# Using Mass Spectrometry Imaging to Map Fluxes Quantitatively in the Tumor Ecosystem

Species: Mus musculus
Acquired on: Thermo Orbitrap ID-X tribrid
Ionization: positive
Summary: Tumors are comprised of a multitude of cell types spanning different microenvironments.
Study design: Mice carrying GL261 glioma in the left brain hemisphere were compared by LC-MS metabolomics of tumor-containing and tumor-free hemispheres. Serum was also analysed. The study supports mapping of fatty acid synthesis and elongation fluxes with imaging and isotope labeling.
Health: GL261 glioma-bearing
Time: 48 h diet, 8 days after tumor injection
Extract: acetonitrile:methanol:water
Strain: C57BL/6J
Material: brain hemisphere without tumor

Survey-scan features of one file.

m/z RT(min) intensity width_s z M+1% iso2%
286.310 0.95 4.8e4 8 - - -
483.318 0.95 4.5e4 8 - - -
207.159 0.95 4.3e4 10 - - -
91.054 0.95 3.1e4 19 - - -
103.075 0.95 1.7e4 9 - - -
608.385 0.98 8.0e4 10 - - -
388.254 0.98 7.8e4 7 - - -
464.314 0.98 7.8e4 12 - - -
399.358 0.98 5.9e4 10 - - -
494.324 0.98 5.8e4 9 - - -
438.298 0.98 5.5e4 12 - - -
414.389 0.98 5.4e4 9 - - -
413.386 0.98 5.1e4 7 - - -
505.303 0.98 4.8e4 10 - - -
406.362 0.98 4.3e4 9 - - -
371.327 0.98 3.3e4 7 - - -
93.040 0.98 2.7e4 16 - - -
505.370 1.01 7.8e4 10 - - -
409.372 1.01 7.0e4 14 - - -
412.382 1.01 6.6e4 12 - - -
382.344 1.01 6.5e4 9 - - -
411.379 1.01 6.5e4 12 - - -
504.367 1.01 6.2e4 12 - - -
503.363 1.01 5.4e4 10 - - -
443.233 1.01 5.3e4 10 - - -
283.175 1.01 4.8e4 5 - - -
384.351 1.01 4.8e4 5 - - -
377.327 1.01 2.2e4 12 - - -
380.338 1.04 8.0e4 10 - - -
510.387 1.04 7.4e4 10 - - -
513.397 1.04 6.9e4 9 - - -
378.331 1.04 6.8e4 5 - - -
182.048 1.04 6.5e4 5 - - -
230.248 1.04 5.2e4 7 - - -
105.045 1.04 5.0e4 21 - - -
520.340 1.04 4.6e4 7 - - -
502.360 1.04 4.1e4 9 - - -
172.133 1.04 2.2e4 7 - - -
812.544 1.04 2.1e4 23 - - -
152.071 1.07 8.3e4 5 - - -
